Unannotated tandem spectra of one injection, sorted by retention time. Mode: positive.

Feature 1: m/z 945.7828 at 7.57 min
323.2553 3
340.2303 1
345.2394 100
346.2423 20
347.2462 2
357.2313 1
358.2365 2
375.2451 1
376.2518 1
639.4879 6
640.4908 17
641.4927 21
642.4925 6
643.4828 7
644.0110 1
644.4851 3
645.4985 3

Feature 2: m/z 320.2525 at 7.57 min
71.0864 41
81.0720 52
83.0845 65
95.0861 62
97.0653 86
97.1021 37
107.0877 43
111.1174 67
121.1013 96
125.0951 100
135.1194 60
139.1118 43
149.1291 35
167.1476 37
177.1649 47
247.2462 52
265.2491 60
297.1727 32

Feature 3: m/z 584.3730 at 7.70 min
178.8905 5
319.0233 6
323.1374 5
396.3432 7
481.3706 8
482.3744 6
543.3402 17
561.3441 100
562.3477 46
579.2924 6
579.3573 42
580.3599 21
581.3693 8

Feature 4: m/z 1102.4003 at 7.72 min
226.9548 5
481.3658 18
482.3652 7
483.3762 4
522.3854 3
644.0129 100
645.0093 12
646.0115 3

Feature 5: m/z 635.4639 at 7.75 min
195.0262 3
337.2062 38
338.2091 4
338.3531 3
355.2166 100
356.2186 22
357.2302 2
373.2277 88
374.2324 13
375.2240 3
635.4567 38

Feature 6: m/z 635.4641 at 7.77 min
321.2407 2
337.2053 21
338.2071 4
343.2271 5
355.2169 100
356.2203 17
373.2270 66
374.2305 18
375.2272 3
405.1916 3
635.4551 50

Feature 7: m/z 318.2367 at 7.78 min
71.0861 52
83.0861 65
141.1290 100
169.0567 43
253.2557 37

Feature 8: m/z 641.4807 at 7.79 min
337.2073 5
343.2239 100
344.2190 15
355.2181 7
359.2376 7
361.2349 7
379.1870 5
509.1530 5

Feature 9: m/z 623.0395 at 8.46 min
289.9433 5
291.9406 5
331.9565 7
351.9609 7
393.9706 11
413.9778 9
415.9719 13
455.9865 11
457.9819 5
475.9948 16
477.9902 26
540.0057 89
541.0079 12
558.0158 29
623.0327 100

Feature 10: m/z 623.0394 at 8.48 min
269.9378 4
289.9434 4
331.9531 6
351.9597 6
353.9586 4
393.9737 14
413.9794 9
415.9720 8
416.9599 4
455.9881 12
475.9955 18
477.9896 27
478.9866 5
540.0063 75
541.0144 9
558.0161 23
623.0326 100

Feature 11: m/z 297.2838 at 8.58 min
67.0552 41
69.0711 69
79.0551 92
81.0706 66
83.0498 14
83.0862 75
93.0707 100
95.0865 77
97.0659 72
97.1027 34
107.0863 69
109.1021 47
111.0816 22
111.1185 16
121.1020 71
125.0979 15
135.1179 47
149.1338 25

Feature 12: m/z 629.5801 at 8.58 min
95.0867 3
97.0662 3
97.1023 3
121.1024 5
125.0964 4
135.1171 7
149.1333 6
153.1292 4
163.1487 4
177.1667 6
213.1866 3
247.2431 34
248.2445 7
265.2531 48
266.2574 12
297.2805 100
298.2840 18
299.2856 4

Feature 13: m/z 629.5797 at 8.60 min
85.1033 5
95.0864 5
109.1026 6
111.0815 4
111.1177 5
121.1033 9
135.1183 5
149.1336 9
151.1498 5
163.1478 8
165.1616 5
177.1626 4
247.2435 57
248.2473 9
265.2532 64
266.2580 12
297.2802 100
298.2841 21

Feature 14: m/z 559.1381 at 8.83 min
90.9781 4
128.9563 3
342.2434 2
559.1313 100

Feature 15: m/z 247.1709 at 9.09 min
83.0603 4
107.0611 15
115.9680 7
124.0884 100
145.9743 6
148.0898 15

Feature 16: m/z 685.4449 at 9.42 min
237.1145 3
272.9864 2
284.8161 5
303.1343 2
321.2871 2
446.7174 2
685.4364 100

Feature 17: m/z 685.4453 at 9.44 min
284.8044 3
352.1848 3
354.8306 2
519.2787 2
685.4367 100

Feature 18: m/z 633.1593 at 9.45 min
90.9777 4
123.0423 5
633.1508 100

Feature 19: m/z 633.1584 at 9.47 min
74.0492 1
91.0582 2
184.8898 2
219.0648 1
223.0650 1
283.0563 2
284.8122 2
287.0070 1
299.0565 1
325.9939 1
357.0683 6
361.0263 2
631.4577 1
633.1502 100

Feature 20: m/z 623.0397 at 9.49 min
269.9360 4
331.9550 8
333.9471 4
351.9594 5
393.9706 17
395.9695 4
413.9781 11
415.9749 11
455.9881 14
457.9810 7
475.9936 16
477.9902 39
478.9818 4
540.0067 88
541.0081 12
558.0160 29
559.0217 5
623.0311 100

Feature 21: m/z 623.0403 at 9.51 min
351.9564 4
353.9560 5
393.9710 14
413.9769 9
415.9770 8
455.9890 13
457.9841 4
475.9944 16
477.9904 27
540.0070 75
541.0095 9
558.0170 21
623.0325 100

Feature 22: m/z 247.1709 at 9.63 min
66.0358 11
76.9319 6
83.0608 7
105.0697 3
107.0628 7
108.0643 4
117.9622 4
119.9819 4
124.0878 100
125.0900 14
148.0881 18
149.0922 10
165.1158 7

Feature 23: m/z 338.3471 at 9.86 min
69.0711 49
71.0857 22
79.0566 27
81.0716 45
83.0862 100
93.0706 37
95.0871 51
97.0658 46
97.1019 68
100.0768 44
107.0869 45
109.1025 28
111.0817 45
114.0936 17
121.1023 61
125.0957 20
135.1183 39
149.1322 18

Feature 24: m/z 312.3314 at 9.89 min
69.0701 5
72.0792 5
81.0727 6
83.0889 3
88.0761 16
93.0711 5
97.1014 6
100.0775 4
102.0923 13
109.1006 6
121.1021 5
130.1299 4
214.2169 6
312.3287 100

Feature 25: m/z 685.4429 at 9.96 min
342.8820 5
685.4352 100

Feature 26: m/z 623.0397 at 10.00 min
289.9449 5
331.9507 5
351.9601 4
353.9587 4
393.9702 14
413.9767 11
415.9716 10
455.9889 13
475.9950 13
477.9902 31
540.0069 73
541.0075 10
558.0168 24
623.0312 100

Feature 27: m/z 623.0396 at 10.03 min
125.9917 4
331.9554 6
349.9669 4
351.9618 4
393.9705 11
413.9799 8
415.9733 9
455.9906 14
457.9850 4
475.9944 11
477.9913 28
478.9854 3
540.0060 71
541.0123 6
558.0184 27
623.0312 100

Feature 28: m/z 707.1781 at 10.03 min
123.0829 78
223.0636 73
251.0080 53
261.0892 48
282.0478 58
351.1708 55
355.0536 50
356.0746 66
357.0708 100
406.0254 49
533.2952 77
553.7421 46
593.0690 46

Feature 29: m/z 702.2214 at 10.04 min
73.0456 12
223.0649 42
224.0622 11
281.0540 13
285.0074 14
297.0875 28
298.0767 14
299.0588 28
300.0684 14
355.0680 100
356.0758 41
357.0715 35
359.0304 25
371.1037 42
373.0851 15
429.0872 23
430.0922 11
431.0862 21

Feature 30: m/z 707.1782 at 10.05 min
73.0484 1
216.9204 1
223.0659 4
225.0404 1
281.0513 1
285.0099 2
287.0061 2
299.0651 3
300.0704 1
344.7838 1
355.0658 2
356.0709 6
358.0749 2
371.1002 2
429.1104 1
431.0825 2
432.0882 1
707.1712 100

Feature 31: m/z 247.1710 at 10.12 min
83.0619 7
107.0610 17
118.9679 6
124.0884 100
125.0892 7
148.0863 17

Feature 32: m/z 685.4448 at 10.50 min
123.0429 66
190.9026 100
204.9926 43
209.0784 49
342.9832 40
519.2688 41
683.4253 64

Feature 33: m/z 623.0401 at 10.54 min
289.9439 5
331.9524 7
351.9568 5
353.9555 4
393.9716 14
413.9769 8
415.9740 10
455.9897 8
457.9833 4
475.9953 20
477.9904 28
540.0070 73
541.0113 9
558.0176 23
623.0323 100

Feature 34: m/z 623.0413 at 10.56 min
289.9452 5
291.9374 4
311.9491 4
331.9542 13
351.9618 6
393.9708 17
395.9657 4
413.9792 11
415.9715 8
455.9866 12
457.9863 6
475.9936 17
477.9901 35
540.0067 85
541.0074 14
558.0162 23
559.0172 4
623.0330 100

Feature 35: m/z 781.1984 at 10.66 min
107.9713 2
223.0681 2
282.0461 3
299.0664 3
300.0666 3
342.0184 2
355.0681 9
356.0729 9
357.0685 6
359.0317 3
360.0256 4
371.0995 3
372.1010 4
373.1003 4
429.0891 4
431.0951 3
446.1182 2
781.1881 100

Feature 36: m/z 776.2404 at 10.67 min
73.0476 11
223.0661 29
281.0493 13
297.0822 18
299.0635 53
300.0603 15
341.0192 12
355.0700 100
356.0704 29
357.0691 18
359.0313 21
360.0234 13
361.0286 13
371.1032 60
372.1026 25
373.1000 14
429.0920 37
503.1091 11

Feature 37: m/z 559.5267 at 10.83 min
80.9486 100
144.9930 53
195.0999 65
236.1354 75
290.9700 50
320.9368 50
347.2190 51
501.3938 61
557.4233 58

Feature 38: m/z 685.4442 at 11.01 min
169.0478 6
206.8912 5
218.9207 8
226.9516 6
242.8530 5
253.0665 5
299.1459 7
357.2003 5
422.8801 5
437.1974 5
440.9831 5
683.3260 5
683.5491 6
685.4364 100

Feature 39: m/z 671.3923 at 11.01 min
80.9485 97
191.0244 78
207.9564 83
226.9534 78
234.1233 100
280.8241 72
310.8803 67
346.7864 74
385.1811 67
443.1684 73
669.3541 74
669.4831 100

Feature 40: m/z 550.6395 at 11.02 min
80.9488 7
107.9672 5
173.0204 5
184.8936 8
216.9239 5
349.1560 5
491.3203 5
550.6317 100

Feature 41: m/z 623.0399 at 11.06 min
125.9932 4
291.9410 4
331.9545 7
351.9611 5
393.9703 11
413.9779 7
415.9772 8
455.9870 13
457.9835 6
475.9925 14
476.9938 3
477.9917 20
478.9863 4
540.0062 64
541.0020 8
558.0168 21
623.0323 100

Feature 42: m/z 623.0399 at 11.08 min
80.9485 5
331.9567 6
351.9574 10
354.9426 5
373.9690 5
391.9781 5
393.9688 16
413.9791 12
415.9776 13
455.9874 16
457.9861 5
475.9965 18
477.9909 29
540.0052 100
541.0097 10
542.0081 5
558.0165 37
559.0201 5

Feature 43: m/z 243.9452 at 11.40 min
74.9383 6
76.9353 6
83.0604 7
107.0619 18
115.9651 5
124.0884 100
133.9764 10
148.0921 16
192.8752 5

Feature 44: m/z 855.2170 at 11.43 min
216.9234 41
223.0699 44
226.9525 47
278.0313 24
281.0511 27
299.0751 50
341.0110 24
355.0704 85
356.0690 100
357.0656 89
359.0327 35
360.0338 27
365.1930 24
371.0989 51
372.1039 35
373.0994 64
447.1077 28
448.1219 25

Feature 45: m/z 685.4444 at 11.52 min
90.9765 6
156.9845 4
158.9645 6
216.9262 8
218.9229 8
226.9579 4
237.1097 4
323.1389 4
331.9937 3
437.2072 4
685.4365 100

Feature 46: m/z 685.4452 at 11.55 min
80.9495 51
158.9692 43
216.9263 78
218.9185 31
226.9564 100
284.8110 27
284.9118 40
295.1572 33
296.8647 30
315.1943 34
420.7924 28
683.4349 43

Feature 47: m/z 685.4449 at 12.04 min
80.9473 51
82.9471 29
90.9774 67
107.9669 25
123.0445 32
158.9633 84
190.9213 27
200.9531 34
216.9233 100
218.9214 21
226.9536 92
252.9698 25
277.1366 24
287.1638 22
302.1071 22
343.2271 22
447.1042 24
467.1807 27

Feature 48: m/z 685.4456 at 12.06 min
158.9638 9
216.9260 14
226.9552 29
401.0048 3
412.8491 9
449.1971 4
494.9370 4
685.4380 100

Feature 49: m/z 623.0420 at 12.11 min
158.9654 12
216.9257 14
226.9542 9
269.9375 6
287.9463 6
309.9579 6
331.9504 8
393.9737 15
413.9814 16
415.9737 10
455.9852 15
457.9806 8
475.9961 20
477.9900 33
540.0067 100
541.0112 11
558.0185 35

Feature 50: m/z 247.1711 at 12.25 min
66.0360 7
83.0619 5
107.0617 16
124.0881 100
125.0908 6
148.0889 10
149.0916 2
166.1159 2
189.1160 2

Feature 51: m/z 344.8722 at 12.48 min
80.9494 100
82.9456 25
90.9775 95
107.9675 21
117.9660 9
123.0423 22
123.0802 8
135.0807 8
140.9731 9
158.9640 9
184.8877 12
206.8908 11
212.9316 7
216.9240 20
219.0266 6
287.1386 7
343.1773 18
343.2218 31

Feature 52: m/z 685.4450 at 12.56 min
80.9464 6
132.9879 5
156.9879 5
216.9252 19
226.9491 17
243.9468 5
683.5376 5
685.4376 100

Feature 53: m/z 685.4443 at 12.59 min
117.9593 4
158.9663 9
197.0799 3
208.8933 4
216.9251 23
226.9512 15
272.9730 3
272.9965 3
280.8983 4
343.2242 3
457.1794 3
683.3622 4
683.5859 3
685.4363 100

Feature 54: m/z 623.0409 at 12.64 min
80.9482 6
90.9793 5
158.9644 10
216.9223 13
218.9208 8
226.9496 14
280.8968 5
393.9667 10
413.9706 6
415.9691 11
455.9875 17
457.9844 7
475.9923 17
477.9899 25
540.0045 100
541.0094 7
558.0145 31
559.0183 7

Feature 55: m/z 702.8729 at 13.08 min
123.0435 4
132.9918 5
158.9659 22
200.9536 6
216.9253 12
218.9198 4
226.9525 100
227.9569 9
243.9465 4
294.8602 4
294.9314 9
362.9238 22
430.9151 9
480.9396 4

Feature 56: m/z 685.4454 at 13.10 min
90.9761 5
158.9662 8
200.9515 4
216.9228 23
218.9226 7
226.9519 34
252.8711 3
280.9026 3
344.8669 5
352.9021 4
354.8905 3
410.8605 6
420.8804 3
422.8787 2
685.4365 100

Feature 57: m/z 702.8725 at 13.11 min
90.9777 12
158.9631 12
200.9519 6
216.9212 4
218.9206 2
226.9523 100
227.9580 4
362.9275 15
404.9162 4
425.2292 2
430.9161 9
699.6084 2

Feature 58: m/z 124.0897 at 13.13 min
77.0395 23
78.0379 6
79.0556 52
80.0587 21
81.0709 5
93.0593 6
94.0651 9
95.0511 11
105.0468 12
106.0659 100
107.0742 35
120.0814 45
121.0901 56
122.0955 64

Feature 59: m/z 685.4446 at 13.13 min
158.9659 13
200.9511 4
216.9233 24
218.9213 5
226.9524 33
227.9576 3
243.9464 4
274.8812 3
294.9404 3
342.8709 5
472.9063 3
683.3829 3
685.4396 100

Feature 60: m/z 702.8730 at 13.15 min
90.9776 7
158.9651 16
159.9683 1
216.9280 1
226.9526 100
227.9563 3
294.8611 1
294.9394 9
336.9393 1
362.9267 16
363.9344 1
430.9134 13
498.9006 2
498.9786 1

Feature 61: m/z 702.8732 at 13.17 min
90.9772 5
158.9640 17
200.9536 1
226.9530 100
226.9946 1
227.9549 5
228.9595 1
280.9030 1
294.9414 5
362.8510 1
362.9274 21
363.9290 2
430.9163 12
431.9252 1
498.9035 2

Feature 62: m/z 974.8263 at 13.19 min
90.9794 13
158.9671 5
174.9366 4
226.9515 80
294.9384 4
362.9295 32
430.9158 100
431.9152 8
436.8826 5
488.8637 4
498.9006 33
566.8877 57
567.8915 8
634.8653 13
636.8152 7
702.8597 39
770.8509 14
908.8269 6

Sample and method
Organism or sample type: Homo sapiens
Mass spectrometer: maXis
Study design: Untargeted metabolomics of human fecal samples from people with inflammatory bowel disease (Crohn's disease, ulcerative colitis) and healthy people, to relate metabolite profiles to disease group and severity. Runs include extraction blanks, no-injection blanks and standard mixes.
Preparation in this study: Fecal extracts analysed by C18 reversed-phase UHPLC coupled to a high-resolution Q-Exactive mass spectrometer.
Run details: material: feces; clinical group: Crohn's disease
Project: IBD Severity Part 2 Human Samples
Keywords: Human, IBD, Fecal, Serum
MassIVE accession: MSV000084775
